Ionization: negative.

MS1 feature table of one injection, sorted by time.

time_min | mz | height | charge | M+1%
15.36 | 216.853 | 6.1e1 | - | -
15.36 | 709.474 | 5.3e1 | - | -
15.36 | 272.792 | 2.0e1 | - | -
15.36 | 457.325 | 1.7e1 | - | -
15.37 | 293.179 | 3.0e1 | - | -
15.37 | 479.717 | 1.1e1 | - | -
15.38 | 118.930 | 3.6e1 | - | -
15.38 | 743.473 | 2.3e1 | - | -
15.38 | 642.415 | 1.9e1 | - | -
15.40 | 201.855 | 3.4e1 | - | -
15.40 | 711.482 | 3.4e1 | - | -
15.40 | 697.494 | 2.5e1 | - | -
15.41 | 816.483 | 5.4e1 | - | -
15.41 | 113.927 | 3.8e1 | - | -
15.41 | 685.496 | 3.3e1 | - | -
15.41 | 374.710 | 2.9e1 | - | -
15.42 | 325.182 | 2.9e1 | - | -
15.42 | 198.866 | 1.8e1 | - | -
15.44 | 641.407 | 4.3e1 | - | -
15.44 | 396.252 | 2.3e1 | - | -
15.44 | 275.789 | 2.0e1 | - | -
15.45 | 114.936 | 5.5e1 | - | -
15.45 | 465.326 | 2.9e1 | - | -
15.45 | 713.506 | 2.1e1 | - | -
15.46 | 174.867 | 3.9e1 | - | -
15.46 | 712.494 | 2.7e1 | - | -
15.46 | 176.861 | 1.8e1 | - | -
15.46 | 967.815 | 1.3e1 | - | -
15.47 | 201.858 | 3.4e1 | - | -
15.48 | 805.611 | 2.7e1 | - | -
15.48 | 184.866 | 2.4e1 | - | -
15.49 | 136.894 | 1.7e1 | - | -
15.50 | 274.788 | 4.1e1 | - | -
15.50 | 713.174 | 3.1e1 | - | -
15.50 | 637.150 | 1.5e1 | - | -
15.51 | 169.871 | 1.6e1 | - | -
15.52 | 485.274 | 3.6e1 | - | -
15.52 | 290.785 | 2.2e1 | - | -
15.53 | 125.930 | 5.3e1 | - | -
15.53 | 692.518 | 9.1e0 | - | -
15.53 | 713.542 | 1.8e1 | - | -
15.53 | 915.661 | 1.4e1 | - | -
15.54 | 299.776 | 1.7e1 | - | -
15.55 | 118.927 | 3.1e1 | - | -
15.55 | 741.467 | 2.4e1 | - | -
15.55 | 686.474 | 2.3e1 | - | -
15.55 | 483.344 | 1.4e1 | - | -
15.55 | 136.890 | 1.3e1 | - | -
15.56 | 113.926 | 4.3e1 | - | -
15.56 | 396.260 | 1.2e1 | - | -
15.58 | 465.335 | 3.1e1 | - | -
15.58 | 283.787 | 2.0e1 | - | -
15.58 | 796.506 | 1.6e1 | - | -
15.58 | 390.709 | 1.5e1 | - | -
15.58 | 451.325 | 3.4e1 | - | -
15.58 | 684.469 | 2.6e1 | - | -
15.58 | 145.928 | 1.5e1 | - | -
15.58 | 109.940 | 1.0e1 | - | -
15.60 | 685.469 | 4.0e1 | - | -
15.60 | 713.175 | 3.9e1 | - | -
15.63 | 395.255 | 3.3e1 | - | -
15.63 | 485.276 | 3.2e1 | - | -
15.63 | 710.467 | 2.1e1 | - | -
15.64 | 174.868 | 3.3e1 | - | -
15.64 | 805.616 | 3.1e1 | - | -
15.64 | 806.631 | 2.2e1 | - | -
15.64 | 217.854 | 1.6e1 | - | -
15.65 | 381.277 | 5.8e1 | - | -
15.65 | 965.789 | 2.0e1 | - | -
15.65 | 197.858 | 1.7e1 | - | -
15.66 | 118.929 | 3.3e1 | - | -
15.66 | 374.705 | 1.6e1 | - | -
15.67 | 628.445 | 6.0e1 | - | -
15.67 | 816.497 | 4.9e1 | - | -
15.67 | 274.789 | 4.5e1 | - | -
15.67 | 915.408 | 1.9e1 | - | -
15.68 | 822.548 | 3.5e1 | - | -
15.68 | 169.878 | 1.5e1 | - | -
15.69 | 278.785 | 1.4e1 | - | -
15.71 | 708.467 | 6.1e1 | - | -
15.71 | 709.471 | 5.0e1 | - | -
15.71 | 276.787 | 2.8e1 | - | -
15.71 | 639.344 | 1.2e1 | - | -
15.72 | 711.501 | 2.8e1 | - | -
15.72 | 452.324 | 1.1e1 | - | -
15.73 | 684.482 | 3.1e1 | - | -
15.73 | 217.859 | 1.6e1 | - | -
15.75 | 979.770 | 3.2e1 | - | -
15.75 | 118.926 | 3.1e1 | - | -
15.75 | 145.924 | 1.1e1 | - | -
15.75 | 951.773 | 1.6e1 | - | -
15.75 | 952.755 | 1.4e1 | - | -
15.76 | 113.928 | 5.1e1 | - | -
15.77 | 293.178 | 2.5e1 | - | -
15.77 | 283.784 | 1.9e1 | - | -
15.78 | 374.711 | 2.1e1 | - | -
15.78 | 691.534 | 1.7e1 | - | -
15.79 | 451.326 | 4.7e1 | - | -
15.79 | 806.630 | 2.4e1 | - | -
15.79 | 926.224 | 1.9e1 | - | -
15.80 | 966.803 | 2.3e1 | - | -
15.80 | 509.322 | 1.6e1 | - | -
15.80 | 739.476 | 1.5e1 | - | -
15.80 | 745.474 | 1.1e1 | - | -
15.80 | 185.862 | 1.1e1 | - | -
15.80 | 213.861 | 1.1e1 | - | -
15.81 | 169.877 | 1.3e1 | - | -
15.82 | 355.159 | 5.5e1 | - | -
15.82 | 201.861 | 3.6e1 | - | -
15.82 | 572.432 | 1.7e1 | - | -
15.82 | 994.803 | 9.1e0 | - | -
15.83 | 708.459 | 5.8e1 | - | -
15.83 | 816.492 | 4.3e1 | - | -
15.83 | 357.155 | 4.3e1 | - | -
15.83 | 145.930 | 1.8e1 | - | -
15.83 | 198.866 | 1.7e1 | - | -
15.84 | 465.333 | 4.5e1 | 1 | 32
15.84 | 613.397 | 3.1e1 | - | -
15.85 | 697.486 | 3.1e1 | - | -
15.85 | 356.156 | 2.3e1 | - | -
15.86 | 338.762 | 1.1e1 | - | -
15.86 | 174.864 | 2.5e1 | - | -
15.86 | 926.205 | 2.1e1 | - | -
15.87 | 114.936 | 3.2e1 | - | -
15.87 | 395.259 | 3.1e1 | - | -
15.87 | 118.930 | 3.0e1 | - | -
15.87 | 197.858 | 2.0e1 | - | -
15.87 | 1090.803 | 1.1e1 | - | -
15.88 | 684.485 | 3.2e1 | - | -
15.89 | 451.330 | 4.0e1 | - | -
15.89 | 980.767 | 2.5e1 | - | -
15.89 | 1105.835 | 2.3e1 | - | -
15.89 | 217.861 | 1.6e1 | - | -
15.89 | 692.535 | 1.4e1 | - | -
15.90 | 709.476 | 5.1e1 | - | -
15.90 | 216.852 | 4.1e1 | - | -
15.90 | 951.757 | 2.0e1 | - | -
15.90 | 368.979 | 1.1e1 | - | -
15.91 | 113.929 | 5.1e1 | - | -
15.91 | 486.279 | 1.5e1 | - | -
15.91 | 805.608 | 4.1e1 | - | -
15.91 | 965.778 | 3.5e1 | - | -
15.91 | 925.218 | 3.2e1 | - | -
15.91 | 686.486 | 1.6e1 | - | -
15.91 | 1002.243 | 1.3e1 | - | -
15.91 | 698.470 | 1.3e1 | - | -
15.92 | 684.496 | 2.9e1 | - | -
15.92 | 901.670 | 2.0e1 | - | -
15.92 | 952.746 | 1.5e1 | - | -
15.93 | 485.281 | 4.4e1 | - | -
15.93 | 183.861 | 1.3e1 | - | -
15.93 | 145.926 | 1.3e1 | - | -
15.94 | 381.172 | 3.9e1 | - | -
15.94 | 913.569 | 2.6e1 | - | -
15.94 | 263.169 | 1.3e1 | - | -
15.94 | 795.530 | 7.6e0 | - | -
15.95 | 171.103 | 2.3e1 | - | -
15.95 | 429.167 | 1.9e1 | - | -
15.95 | 712.502 | 1.5e1 | - | -
15.95 | 1103.827 | 1.2e1 | - | -
15.96 | 1119.855 | 4.2e1 | - | -
15.97 | 134.896 | 4.3e1 | - | -
15.97 | 980.786 | 3.0e1 | - | -
15.97 | 691.534 | 1.7e1 | - | -
15.97 | 136.897 | 1.7e1 | - | -
15.97 | 234.821 | 1.0e1 | - | -
15.97 | 713.183 | 3.7e1 | - | -
15.97 | 966.801 | 2.8e1 | - | -
15.98 | 1120.864 | 3.3e1 | - | -
15.98 | 202.862 | 1.5e1 | - | -
15.99 | 951.773 | 2.0e1 | - | -
15.99 | 190.861 | 1.2e1 | - | -
15.99 | 671.492 | 1.1e1 | - | -
16.01 | 174.864 | 2.1e1 | - | -
16.02 | 713.173 | 2.8e1 | - | -
16.02 | 222.840 | 1.8e1 | - | -
16.02 | 437.351 | 1.3e1 | - | -
16.03 | 201.860 | 5.3e1 | - | -
16.03 | 965.783 | 3.8e1 | - | -
16.03 | 980.771 | 2.9e1 | - | -
16.03 | 118.928 | 2.6e1 | - | -
16.03 | 711.483 | 2.4e1 | - | -
16.04 | 805.618 | 4.7e1 | 1 | 75
16.04 | 669.482 | 2.4e1 | - | -
16.05 | 184.863 | 3.7e1 | - | -
16.05 | 410.272 | 3.2e1 | - | -
16.05 | 789.563 | 1.2e1 | - | -
16.06 | 113.927 | 5.7e1 | - | -
16.06 | 572.431 | 2.3e1 | - | -
16.07 | 102.934 | 2.7e1 | - | -
16.07 | 807.635 | 1.7e1 | - | -
16.07 | 299.783 | 1.5e1 | - | -
16.08 | 966.802 | 2.5e1 | 1 | 56
16.08 | 263.163 | 1.8e1 | - | -
16.08 | 451.329 | 5.4e1 | - | -
16.09 | 169.873 | 1.4e1 | - | -
16.10 | 627.441 | 3.4e1 | - | -
16.10 | 1120.853 | 2.9e1 | - | -
16.10 | 926.210 | 2.4e1 | - | -
16.10 | 293.177 | 1.9e1 | - | -
16.11 | 685.485 | 3.0e1 | - | -
16.11 | 1001.257 | 1.7e1 | - | -
16.11 | 573.420 | 1.1e1 | - | -
16.12 | 805.609 | 5.3e1 | - | -
16.12 | 966.782 | 3.5e1 | - | -
16.12 | 198.864 | 3.0e1 | - | -
16.12 | 806.623 | 2.8e1 | - | -
16.13 | 184.866 | 3.8e1 | - | -
16.13 | 713.170 | 3.2e1 | 1 | 63
16.13 | 669.510 | 2.8e1 | - | -
16.13 | 1121.836 | 1.8e1 | - | -
16.13 | 1148.847 | 9.1e0 | - | -
16.13 | 145.924 | 1.1e1 | - | -
16.14 | 979.780 | 4.4e1 | - | -
16.14 | 201.857 | 4.2e1 | - | -
16.14 | 114.938 | 3.3e1 | - | -
16.15 | 815.495 | 6.1e1 | - | -
16.15 | 709.470 | 4.8e1 | - | -
16.15 | 1105.852 | 2.5e1 | - | -
16.15 | 283.781 | 1.9e1 | - | -
16.17 | 929.698 | 1.2e1 | - | -
16.18 | 1135.880 | 1.9e1 | - | -
16.18 | 185.860 | 1.1e1 | - | -
16.18 | 102.937 | 2.9e1 | - | -
16.18 | 871.646 | 1.7e1 | - | -
16.18 | 126.933 | 9.1e0 | - | -
16.19 | 713.182 | 3.0e1 | - | -
16.19 | 467.323 | 2.5e1 | - | -
16.19 | 952.780 | 2.0e1 | - | -
16.19 | 808.619 | 1.0e1 | - | -
16.20 | 805.628 | 5.2e1 | - | -
16.20 | 201.860 | 4.5e1 | - | -
16.20 | 222.840 | 2.1e1 | - | -
16.20 | 657.498 | 1.8e1 | - | -
16.21 | 572.431 | 2.6e1 | - | -
16.21 | 845.594 | 1.8e1 | - | -
16.21 | 118.932 | 1.7e1 | - | -
16.22 | 1107.839 | 2.1e1 | - | -
16.23 | 395.253 | 4.2e1 | - | -
16.23 | 1134.841 | 3.5e1 | - | -
16.23 | 917.663 | 1.2e1 | - | -
16.24 | 182.991 | 1.5e1 | - | -
16.24 | 145.923 | 1.0e1 | - | -
16.24 | 368.972 | 1.0e1 | - | -
16.24 | 136.897 | 1.7e1 | - | -
16.25 | 1120.872 | 4.6e1 | - | -
16.25 | 708.473 | 3.0e1 | - | -
16.25 | 1001.261 | 1.2e1 | - | -
16.25 | 167.871 | 9.9e0 | - | -
16.26 | 931.658 | 1.3e1 | - | -
16.26 | 1296.985 | 1.2e1 | - | -
16.27 | 1091.835 | 1.9e1 | - | -
16.27 | 1148.844 | 1.2e1 | - | -
16.28 | 979.764 | 5.7e1 | 1 | 86
16.28 | 815.489 | 5.6e1 | - | -
16.28 | 465.342 | 5.5e1 | - | -
16.28 | 709.465 | 3.5e1 | - | -
16.28 | 699.499 | 2.2e1 | - | -
16.28 | 283.785 | 1.4e1 | - | -
16.28 | 518.962 | 1.1e1 | - | -
16.29 | 901.662 | 2.9e1 | - | -
16.29 | 1148.884 | 1.4e1 | - | -
16.29 | 707.467 | 6.0e1 | - | -
16.29 | 134.895 | 4.2e1 | - | -
16.29 | 806.628 | 3.1e1 | - | -
16.29 | 845.608 | 2.6e1 | - | -
16.29 | 1089.820 | 2.2e1 | - | -
16.29 | 698.490 | 1.8e1 | - | -
16.29 | 985.749 | 6.8e0 | - | -
16.30 | 926.249 | 2.3e1 | - | -
16.30 | 202.857 | 1.7e1 | - | -
16.31 | 465.334 | 6.0e1 | - | -
16.31 | 293.182 | 1.9e1 | - | -
16.31 | 691.516 | 1.8e1 | - | -
16.31 | 234.822 | 1.5e1 | - | -
16.32 | 1117.825 | 1.7e1 | - | -
16.33 | 425.104 | 8.1e0 | - | -
16.34 | 453.341 | 3.6e1 | - | -
16.34 | 1210.894 | 2.3e1 | - | -
16.34 | 483.340 | 1.3e1 | - | -
16.35 | 966.783 | 3.9e1 | - | -
16.35 | 952.768 | 2.0e1 | - | -
16.35 | 846.605 | 1.9e1 | - | -
16.35 | 710.482 | 1.6e1 | - | -
16.35 | 144.922 | 3.8e1 | - | -
16.35 | 925.227 | 3.0e1 | - | -
16.35 | 845.581 | 2.5e1 | - | -
16.36 | 437.349 | 2.7e1 | - | -
16.36 | 167.877 | 1.7e1 | - | -
16.36 | 185.865 | 1.5e1 | - | -
16.36 | 198.867 | 1.4e1 | - | -
16.37 | 485.278 | 4.7e1 | - | -
16.37 | 902.666 | 2.5e1 | - | -
16.37 | 807.630 | 2.2e1 | - | -
16.37 | 126.934 | 1.5e1 | - | -
16.38 | 783.416 | 2.9e1 | - | -
16.38 | 409.282 | 2.8e1 | - | -
16.38 | 691.533 | 1.8e1 | - | -
16.39 | 1135.864 | 2.4e1 | - | -
16.40 | 641.418 | 2.5e1 | - | -
16.40 | 1121.849 | 3.2e1 | - | -
16.40 | 926.225 | 2.5e1 | - | -
16.40 | 1090.839 | 2.1e1 | - | -
16.40 | 953.768 | 1.2e1 | - | -
16.41 | 102.937 | 1.8e1 | - | -
16.41 | 628.454 | 1.7e1 | - | -
16.41 | 543.439 | 1.5e1 | - | -
16.42 | 705.475 | 6.2e1 | 1 | 45
16.42 | 669.497 | 3.1e1 | - | -
16.42 | 453.329 | 2.1e1 | - | -
16.42 | 917.698 | 1.2e1 | - | -
16.43 | 114.934 | 2.3e1 | - | -
16.43 | 823.398 | 8.7e0 | - | -
16.44 | 902.694 | 3.1e1 | - | -
16.44 | 845.613 | 3.1e1 | - | -
16.44 | 739.409 | 2.0e1 | - | -
16.44 | 766.415 | 1.5e1 | - | -
16.44 | 851.408 | 1.1e1 | - | -
16.44 | 742.400 | 1.1e1 | - | -
16.45 | 1147.845 | 2.5e1 | - | -
16.46 | 966.782 | 3.8e1 | 1 | 55
16.46 | 708.482 | 2.6e1 | - | -
16.46 | 681.410 | 2.1e1 | - | -
16.46 | 1146.883 | 1.6e1 | - | -
16.46 | 425.339 | 1.6e1 | - | -
16.46 | 817.477 | 1.3e1 | - | -
16.46 | 114.938 | 2.5e1 | - | -
16.46 | 643.465 | 1.1e1 | - | -
16.46 | 784.393 | 1.0e1 | - | -
16.46 | 1211.912 | 8.1e0 | - | -
16.47 | 125.930 | 4.8e1 | - | -
16.47 | 901.680 | 4.2e1 | - | -
16.47 | 216.848 | 2.0e1 | - | -
16.47 | 543.450 | 1.6e1 | - | -
16.47 | 1001.244 | 1.1e1 | - | -
16.47 | 118.928 | 1.1e1 | - | -
16.48 | 709.462 | 1.8e1 | - | -
16.48 | 123.905 | 1.5e1 | - | -
16.49 | 1121.863 | 3.0e1 | - | -
16.49 | 628.431 | 1.1e1 | - | -
16.50 | 714.175 | 1.9e1 | - | -
16.50 | 698.485 | 1.8e1 | - | -
16.50 | 1211.877 | 1.3e1 | - | -
16.51 | 134.896 | 4.5e1 | - | -
16.51 | 452.330 | 2.6e1 | - | -
16.51 | 201.861 | 2.6e1 | - | -
16.51 | 710.462 | 1.2e1 | - | -
16.51 | 125.902 | 9.1e0 | - | -
16.51 | 952.787 | 2.4e1 | - | -
16.51 | 816.515 | 1.6e1 | - | -
16.52 | 481.329 | 3.1e1 | - | -
16.52 | 981.769 | 2.7e1 | - | -
16.52 | 136.895 | 2.0e1 | - | -
16.54 | 926.228 | 2.5e1 | - | -
16.54 | 759.606 | 2.1e1 | - | -
16.54 | 102.935 | 1.8e1 | - | -
16.55 | 523.341 | 4.5e1 | - | -
16.55 | 740.332 | 3.8e1 | - | -
16.55 | 467.336 | 1.7e1 | - | -
16.55 | 889.674 | 1.7e1 | - | -
16.56 | 576.450 | 1.6e1 | - | -
16.56 | 1064.788 | 1.6e1 | - | -
16.56 | 1143.863 | 1.5e1 | - | -
16.57 | 760.610 | 1.4e1 | - | -
16.57 | 656.510 | 1.1e1 | - | -
16.57 | 1223.847 | 1.4e1 | - | -
16.57 | 1168.869 | 9.1e0 | - | -
16.58 | 1049.792 | 1.4e1 | - | -
16.59 | 199.850 | 5.0e1 | - | -
16.59 | 846.601 | 4.5e1 | - | -
16.59 | 485.275 | 4.1e1 | - | -
16.59 | 981.792 | 3.1e1 | - | -
16.59 | 1047.749 | 2.5e1 | - | -
16.59 | 114.934 | 2.4e1 | - | -
16.60 | 952.773 | 3.1e1 | - | -
16.60 | 741.342 | 2.7e1 | - | -
16.60 | 1281.921 | 1.9e1 | - | -
16.61 | 575.442 | 4.8e1 | - | -
16.61 | 669.498 | 2.7e1 | - | -
16.61 | 627.440 | 2.4e1 | - | -
16.61 | 263.166 | 2.0e1 | - | -
16.61 | 1104.833 | 1.6e1 | - | -
16.62 | 714.153 | 1.5e1 | - | -
16.62 | 953.750 | 1.5e1 | - | -
16.62 | 1339.964 | 1.0e1 | - | -
16.62 | 216.855 | 1.1e1 | - | -
16.63 | 993.782 | 2.1e1 | - | -
16.63 | 1122.858 | 2.1e1 | - | -
16.63 | 1118.851 | 1.5e1 | - | -
16.64 | 293.180 | 2.9e1 | - | -
16.64 | 713.178 | 2.7e1 | - | -
16.64 | 184.863 | 2.2e1 | - | -
16.64 | 982.807 | 2.0e1 | - | -
16.64 | 123.905 | 1.8e1 | - | -
16.64 | 1115.770 | 1.1e1 | - | -
16.65 | 966.796 | 5.9e1 | 1 | 44
16.65 | 712.490 | 5.4e1 | - | -
16.65 | 1147.829 | 2.8e1 | - | -
16.65 | 670.481 | 2.0e1 | - | -
16.65 | 917.641 | 1.4e1 | - | -
